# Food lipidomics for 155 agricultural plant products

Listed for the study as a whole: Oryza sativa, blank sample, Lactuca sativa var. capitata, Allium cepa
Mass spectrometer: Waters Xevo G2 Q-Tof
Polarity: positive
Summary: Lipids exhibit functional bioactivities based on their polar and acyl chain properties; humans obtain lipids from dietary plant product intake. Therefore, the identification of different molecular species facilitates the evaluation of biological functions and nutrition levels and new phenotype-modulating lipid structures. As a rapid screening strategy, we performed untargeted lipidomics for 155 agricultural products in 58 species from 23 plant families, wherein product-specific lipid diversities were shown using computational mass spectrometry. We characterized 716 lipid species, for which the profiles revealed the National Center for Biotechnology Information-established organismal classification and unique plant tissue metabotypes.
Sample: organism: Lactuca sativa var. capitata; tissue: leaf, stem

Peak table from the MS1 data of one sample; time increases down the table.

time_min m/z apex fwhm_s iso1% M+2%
10.25 691.5215 2.9e2 3 - -
10.25 167.0358 5.7e2 1 - -
10.25 209.0762 2.4e2 3 - -
10.26 712.4839 3.4e2 2 - -
10.26 1011.9189 2.5e2 3 - -
10.27 139.1239 3.6e2 4 - -
10.27 427.3853 2.5e2 2 - -
10.27 190.9591 7.1e2 2 - -
10.27 199.1727 2.7e2 4 - -
10.28 170.1318 1.1e3 4 - -
10.28 450.3606 2.6e2 2 - -
10.28 1048.9065 2.4e2 2 - -
10.28 279.1608 6.1e2 3 - -
10.28 188.1960 2.6e2 2 - -
10.28 778.5382 2.5e2 4 - -
10.29 714.5136 2.4e2 2 - -
10.29 149.0247 5.5e2 5 - -
10.29 169.1416 2.3e2 3 - -
10.30 972.8946 2.6e2 2 - -
10.30 912.8574 4.6e2 3 - -
10.30 690.5208 2.8e2 3 - -
10.30 934.8833 2.8e2 2 - -
10.30 171.1502 2.8e2 2 - -
10.31 998.9032 4.6e2 2 - -
10.31 190.9628 5.4e2 2 - -
10.31 429.3733 4.6e2 1 - -
10.31 129.1059 3.6e2 3 - -
10.31 130.0521 2.5e2 2 - -
10.32 169.1347 4.1e2 1 - -
10.32 834.8231 3.3e2 2 - -
10.32 712.4950 2.7e2 2 - -
10.32 419.3195 2.6e2 3 - -
10.32 209.0801 2.5e2 3 - -
10.32 338.3443 4.1e2 4 - -
10.32 998.9164 2.9e2 3 - -
10.32 692.7286 2.3e2 3 - -
10.33 690.4887 2.9e2 3 - -
10.33 450.3560 2.8e2 3 - -
10.33 183.1527 4.2e2 4 - -
10.33 836.8379 3.1e2 2 - -
10.33 690.5114 2.8e2 2 - -
10.34 149.0224 7.5e2 2 - -
10.34 167.0332 4.0e2 2 - -
10.35 987.8951 2.4e2 2 - -
10.36 758.5553 2.8e2 1 - -
10.36 155.1212 2.5e2 3 - -
10.36 169.1325 6.6e2 3 - -
10.36 171.1384 6.2e2 2 - -
10.36 129.1030 2.6e2 3 - -
10.37 960.8987 8.1e2 1 - -
10.37 893.5511 3.3e2 2 - -
10.37 714.4982 3.1e2 7 - -
10.37 171.1554 2.6e2 3 - -
10.38 713.5057 2.9e2 2 - -
10.39 961.8974 8.1e2 2 - -
10.39 986.9013 3.5e2 3 - -
10.39 714.5182 3.2e2 4 - -
10.39 871.5817 2.4e2 6 - -
10.39 1001.9266 3.0e2 4 - -
10.39 279.1634 2.7e2 3 - -
10.40 780.5538 3.7e2 6 - -
10.40 151.1223 2.7e2 1 - -
10.40 690.5077 4.2e2 3 - -
10.40 183.1474 2.3e2 2 - -
10.41 171.1505 4.3e2 5 - -
10.41 188.9562 8.3e2 6 - -
10.41 188.9589 1.0e3 14 - -
10.41 338.3348 2.5e2 3 - -
10.42 782.5623 3.6e2 2 - -
10.43 149.0252 8.0e2 8 - -
10.43 712.4892 3.1e2 2 - -
10.43 893.5420 2.6e2 3 54 -
10.43 886.8311 5.0e2 3 - -
10.43 199.1720 3.3e2 2 - -
10.44 714.5069 7.8e2 2 - -
10.44 887.8291 5.3e2 2 22 -
10.44 690.5125 4.3e2 2 - -
10.44 1001.9263 3.1e2 1 - -
10.44 149.0195 7.5e2 2 - -
10.44 241.2036 2.7e2 3 - -
10.45 139.1255 2.9e2 4 - -
10.45 279.1621 4.2e2 2 - -
10.46 129.1036 4.9e2 2 - -
10.47 191.0728 3.2e2 1 - -
10.47 688.4963 4.7e2 2 - -
10.47 207.1636 2.4e2 2 - -
10.47 690.5030 4.2e2 2 - -
10.47 129.1008 2.5e2 2 - -
10.48 183.1487 3.1e2 4 - -
10.49 190.9605 8.3e2 7 - -
10.49 169.1287 3.8e2 3 - -
10.49 960.8959 3.0e2 1 - -
10.50 167.0341 5.0e2 6 - -
10.50 871.5859 3.2e2 2 - -
10.50 149.9290 9.3e2 3 - -
10.50 782.5706 2.9e2 2 - -
10.50 215.0266 2.7e2 2 - -
10.51 199.1675 3.1e2 2 - -
10.53 338.3425 3.8e2 3 - -
10.53 893.5273 2.4e2 4 - -
10.53 169.1340 8.9e2 3 - -
10.53 712.5035 2.4e2 1 - -
10.53 714.5045 4.5e2 3 - -
10.53 156.1157 3.4e2 3 - -
10.53 450.3659 2.3e2 2 - -
10.55 756.5820 3.1e2 2 - -
10.55 863.8675 3.0e2 3 - -
10.55 125.1099 2.3e2 1 - -
10.55 1013.9583 2.5e2 1 - -
10.56 190.9613 5.5e2 2 - -
10.56 893.5433 3.7e2 1 - -
10.56 158.1594 3.4e2 2 - -
10.56 241.2079 2.9e2 4 - -
10.56 862.8506 2.4e2 4 - -
10.56 167.0374 4.0e2 4 - -
10.56 241.2026 2.7e2 2 - -
10.56 862.8746 2.6e2 2 - -
10.57 207.1648 3.0e2 2 - -
10.57 391.2676 3.7e2 1 - -
10.57 151.1213 3.2e2 7 - -
10.57 130.0474 3.0e2 2 - -
10.58 190.9580 9.9e2 3 - -
10.58 139.1187 4.3e2 2 - -
10.58 1012.9384 6.8e2 1 - -
10.58 712.4933 4.1e2 2 - -
10.59 171.1524 2.9e2 4 - -
10.59 171.1410 2.8e2 3 - -
10.61 128.1060 2.3e2 7 - -
10.61 147.9286 3.8e2 2 - -
10.62 392.2907 4.6e2 6 - -
10.62 449.3299 6.5e2 1 - -
10.62 139.1236 3.6e2 3 - -
10.63 445.3662 4.3e2 1 - -
10.63 888.8379 2.4e2 3 - -
10.64 974.9356 2.8e2 2 - -
10.65 279.1592 4.2e2 5 - -
10.65 888.8512 2.3e2 3 - -
10.65 147.9353 8.2e2 3 - -
10.65 183.1499 2.8e2 4 - -
10.65 715.5239 2.7e2 2 - -
10.65 889.8422 2.4e2 2 - -
10.66 893.5469 6.0e2 1 - -
10.66 169.1289 5.7e2 1 - -
10.66 199.1701 2.5e2 2 - -
10.66 169.1343 8.7e2 5 - -
10.66 714.5162 3.6e2 2 - -
10.67 188.9607 8.2e2 4 - -
10.68 139.1201 4.4e2 2 - -
10.68 780.5661 3.6e2 3 - -
10.68 409.3836 3.1e2 3 - -
10.68 111.1138 2.8e2 2 - -
10.68 139.1271 3.8e2 1 - -
10.69 209.0854 2.4e2 2 - -
10.69 1127.0904 5.3e2 2 - -
10.69 1216.9461 3.2e2 2 - -
10.69 1219.9340 2.4e2 3 - -
10.70 129.1021 3.7e2 3 - -
10.70 149.9328 1.1e3 5 - -
10.70 149.0254 6.8e2 7 - -
10.70 1217.9318 4.9e2 4 - -
10.70 171.1524 3.9e2 4 - -
10.70 167.0337 3.0e2 4 - -
10.70 756.5463 3.0e2 2 - -
10.71 169.1310 4.8e2 2 - -
10.71 1129.0603 3.1e2 2 - -
10.71 171.1400 2.7e2 2 - -
10.71 392.2983 2.4e2 2 - -
10.72 188.9572 9.0e2 3 - -
10.72 1127.0732 8.4e2 4 - -
10.72 1217.9651 3.0e2 4 - -
10.72 714.5075 2.5e2 5 - -
10.72 893.5488 4.1e2 2 - -
10.72 1215.9197 3.7e2 2 - -
10.72 158.1526 2.7e2 2 - -
10.73 1129.0741 4.5e2 4 - -
10.73 170.1302 1.1e3 8 - -
10.73 392.2893 5.8e2 6 - -
10.73 207.1587 4.7e2 1 - -
10.74 1244.0848 2.4e2 1 - -
10.74 170.1244 5.1e2 2 - -
10.74 128.1064 2.8e2 2 - -
10.75 1128.0777 7.4e2 1 - -
10.75 1069.9505 5.3e2 1 - -
10.75 183.1447 4.6e2 2 - -
10.75 690.5061 4.0e2 3 - -
10.75 1244.0571 3.9e2 3 - -
10.75 190.9598 9.9e2 4 - -
10.75 712.5056 5.2e2 2 - -
10.75 155.1088 2.5e2 2 - -
10.76 188.9576 7.8e2 2 - -
10.77 429.3666 3.1e2 1 - -
10.77 409.3774 3.1e2 2 - -
10.78 979.8576 2.4e2 2 - -
10.78 158.1578 2.4e2 4 - -
10.78 279.1578 4.3e2 3 - -
10.78 171.1530 3.1e2 2 - -
10.78 169.1351 8.7e2 5 - -
10.78 1244.0858 3.7e2 2 - -
10.79 147.9327 9.0e2 10 - -
10.79 241.2042 2.9e2 3 - -
10.79 392.2971 3.9e2 1 - -
10.79 575.5047 2.6e2 3 - -
10.80 894.5505 4.2e2 1 - -
10.80 695.4583 3.6e2 2 - -
10.80 1244.0468 2.6e2 1 - -
10.81 338.3364 3.0e2 1 - -
10.81 125.1093 2.5e2 4 - -
10.82 155.1205 3.0e2 2 - -
10.82 690.5135 2.9e2 2 - -
10.83 188.9601 1.1e3 8 - -
10.83 151.1235 4.2e2 1 - -
10.84 690.5031 5.6e2 1 - -
10.84 871.5513 4.5e2 2 - -
10.84 1234.1026 3.2e2 2 - -
10.84 209.0811 2.6e2 2 - -
10.85 392.2833 3.6e2 3 - -
10.85 1245.0485 3.6e2 4 - -
10.85 139.1189 2.7e2 3 - -
10.86 241.2055 3.5e2 2 - -
10.86 234.0575 2.8e2 3 - -
10.86 170.1295 1.0e3 12 - -
10.86 714.4962 3.4e2 1 - -
10.86 988.9199 2.5e2 1 - -
10.87 155.1174 2.6e2 2 - -
10.87 149.9323 9.3e2 14 - -
10.87 279.1613 4.5e2 2 - -
10.88 338.3428 8.1e2 2 - -
10.88 392.2781 3.3e2 2 - -
10.88 139.1229 2.4e2 3 - -
10.89 190.9654 6.8e2 2 - -
10.89 171.1475 4.1e2 5 - -
10.90 128.1058 2.4e2 1 - -
10.90 714.5090 3.9e2 2 - -
10.91 188.9619 7.1e2 6 - -
10.92 392.2888 5.5e2 3 - -
10.92 169.1397 4.5e2 1 - -
10.92 720.7727 3.8e2 2 - -
10.92 207.1600 3.7e2 4 - -
10.92 151.1330 2.3e2 1 - -
10.92 190.9570 8.3e2 6 - -
10.92 241.2030 4.1e2 3 - -
10.92 690.4962 2.8e2 2 - -
10.93 167.0347 4.5e2 3 - -
10.93 139.1188 2.3e2 3 - -
10.94 279.1644 4.0e2 6 - -
10.94 129.1038 3.2e2 3 - -
10.95 169.1299 5.6e2 2 - -
10.95 171.1470 4.8e2 3 - -
10.95 219.1762 2.4e2 4 - -
10.96 149.0254 6.7e2 4 - -
10.97 695.4515 2.5e2 2 - -
10.98 338.3447 5.0e2 1 - -
10.98 183.1453 4.1e2 2 - -
10.98 153.1343 3.2e2 1 - -
10.98 871.5666 2.5e2 5 - -
10.99 871.6041 7.0e2 2 - -
10.99 279.0923 2.4e2 2 - -
11.00 167.0328 4.5e2 2 - -
11.00 427.3737 2.7e2 2 - -
11.00 207.1668 2.3e2 3 - -
11.01 714.5135 4.7e2 3 - -
11.01 125.1070 3.0e2 2 - -
11.01 251.1362 3.0e2 1 - -
11.01 712.4870 5.6e2 1 - -
11.01 151.1172 4.0e2 2 - -
11.02 169.1339 7.5e2 6 - -
11.02 167.0370 5.5e2 2 - -
11.03 171.1471 2.7e2 3 - -
11.03 780.5535 2.5e2 4 - -
11.04 714.5051 3.4e2 4 66 -
11.04 139.1191 3.0e2 2 - -
11.04 419.3101 2.4e2 2 - -
11.04 690.5078 7.4e2 2 - -
11.04 478.3462 4.1e2 2 - -
11.04 169.1421 3.0e2 2 - -
11.05 190.9588 9.0e2 10 - -
11.05 139.1252 3.7e2 13 - -
11.05 188.9594 1.1e3 8 - -
11.05 780.5898 3.9e2 1 - -
11.06 279.1491 2.8e2 2 - -
11.06 183.1053 2.6e2 3 - -
11.07 151.1208 3.5e2 2 - -
11.07 716.5078 2.9e2 2 - -
11.08 129.1066 5.0e2 1 - -
11.08 158.1536 4.7e2 2 - -
11.08 338.3425 4.1e2 2 - -
11.08 171.1508 3.9e2 2 - -
11.09 392.2915 6.0e2 3 - -
11.09 155.1171 2.4e2 2 - -
11.10 183.1525 4.2e2 3 - -
11.11 279.1616 3.7e2 6 - -
11.11 167.0336 3.5e2 2 - -
11.12 149.0222 6.3e2 4 - -
11.12 169.1414 2.6e2 2 - -
11.13 188.9613 9.1e2 2 - -
11.13 714.4927 2.5e2 2 - -
11.13 714.5076 2.8e2 2 - -
11.13 712.4740 2.3e2 3 - -
11.14 219.1743 2.9e2 2 - -
11.14 156.1152 2.4e2 2 - -
11.14 167.0353 3.4e2 3 - -
11.14 158.1530 3.7e2 2 - -
11.14 427.3831 3.1e2 2 - -
11.14 241.2102 2.9e2 2 - -
11.15 147.9326 9.7e2 13 - -
11.15 129.1020 3.3e2 7 - -
11.17 169.1325 6.9e2 6 - -
11.17 716.5215 3.0e2 1 - -
11.17 758.5752 2.5e2 2 - -
11.18 714.5037 3.5e2 2 - -
11.19 190.9575 9.2e2 4 - -
11.19 871.5944 4.1e2 1 - -
11.19 690.5049 4.0e2 2 33 -
11.19 207.1638 3.2e2 2 - -
11.19 688.4947 2.8e2 2 - -
11.19 151.1278 2.6e2 3 - -
11.20 188.9598 8.3e2 2 - -
11.20 129.0642 2.6e2 2 - -
11.21 427.3761 3.3e2 2 - -
11.21 241.2015 3.0e2 2 - -
11.21 690.5129 3.3e2 1 - -
11.21 155.1217 2.5e2 2 - -
11.21 149.0250 7.7e2 10 18 -
11.21 871.5649 4.6e2 1 - -
11.21 279.1557 4.0e2 2 - -
11.21 209.0762 2.5e2 2 - -
11.22 147.9291 9.2e2 3 - -
11.22 1245.0650 4.9e2 2 - -
11.22 171.1532 2.7e2 1 - -
11.22 118.0864 2.3e2 2 - -
11.23 167.0338 6.2e2 2 - -
11.24 758.5627 3.8e2 2 - -
11.24 190.9622 5.6e2 3 - -
11.24 279.1628 3.7e2 1 - -
11.24 783.5803 2.5e2 2 - -
11.24 780.5668 2.4e2 3 - -
11.24 712.4920 4.1e2 2 - -
11.24 1244.1010 2.9e2 1 - -
11.25 130.0514 3.0e2 3 - -
11.25 792.7593 2.9e2 2 - -
11.25 409.3860 5.5e2 4 - -
11.26 279.1545 3.7e2 1 - -
11.26 714.5198 3.4e2 2 - -
11.26 207.1614 3.1e2 2 - -
11.27 714.5006 2.7e2 2 - -
11.27 156.1400 2.3e2 3 - -
11.29 1321.1470 3.0e2 2 - -
11.29 171.1535 2.8e2 3 - -
11.29 139.1207 2.3e2 3 - -
11.29 147.9310 9.6e2 1 - -
11.29 149.9308 8.2e2 2 - -
11.29 188.9616 8.1e2 3 - -
11.29 167.0351 3.8e2 2 - -
11.30 207.1547 4.4e2 2 - -
11.30 792.7542 2.9e2 3 - -
11.30 199.1685 3.3e2 3 - -
11.30 392.2904 4.7e2 3 - -
11.30 251.1264 2.9e2 4 - -
11.30 782.5712 2.8e2 1 - -
11.31 241.2032 3.2e2 2 - -
11.33 171.1448 5.1e2 5 - -
11.33 712.5021 3.3e2 2 - -
11.34 1245.0760 7.5e2 6 90 -
11.34 171.1493 3.6e2 2 - -
11.34 279.1597 4.3e2 2 - -
11.35 690.5085 3.8e2 4 - -
11.35 1244.0742 1.1e3 3 - -
11.35 188.9579 6.1e2 2 - -
11.35 149.0179 3.1e2 3 - -
11.35 170.1264 1.0e3 5 - -
11.35 714.5191 5.2e2 2 - -
11.35 207.1555 2.9e2 2 - -
11.36 207.1584 3.1e2 2 - -
11.37 1197.1417 2.8e2 1 - -
11.37 149.0221 6.9e2 11 - -
11.37 409.3857 6.8e2 1 - -
11.38 413.2597 3.0e2 1 - -
11.38 427.3723 2.7e2 3 - -
11.38 169.1300 7.9e2 3 - -
11.38 167.0306 4.6e2 2 - -
11.38 392.2878 5.4e2 6 - -
11.39 183.1439 4.1e2 1 - -
11.39 1244.0959 5.0e2 2 - -
11.39 1244.0451 3.2e2 3 - -
11.40 338.3305 4.9e2 2 - -
11.40 894.5425 4.4e2 2 - -
11.40 155.1168 3.7e2 3 - -
11.41 1195.1555 3.0e2 1 - -
11.41 338.3441 2.4e2 4 - -
11.41 782.5550 4.4e2 2 - -
11.41 167.0332 3.6e2 2 - -
11.42 125.1045 3.4e2 2 - -
11.42 207.1538 3.0e2 2 - -
11.43 188.9586 7.2e2 1 - -
11.43 780.5648 4.2e2 2 - -
11.43 1262.0649 5.5e2 2 - -
11.44 147.9307 1.0e3 4 - -
11.44 714.5085 3.3e2 3 - -
11.44 199.1689 3.2e2 3 - -
11.44 338.3492 3.2e2 2 - -
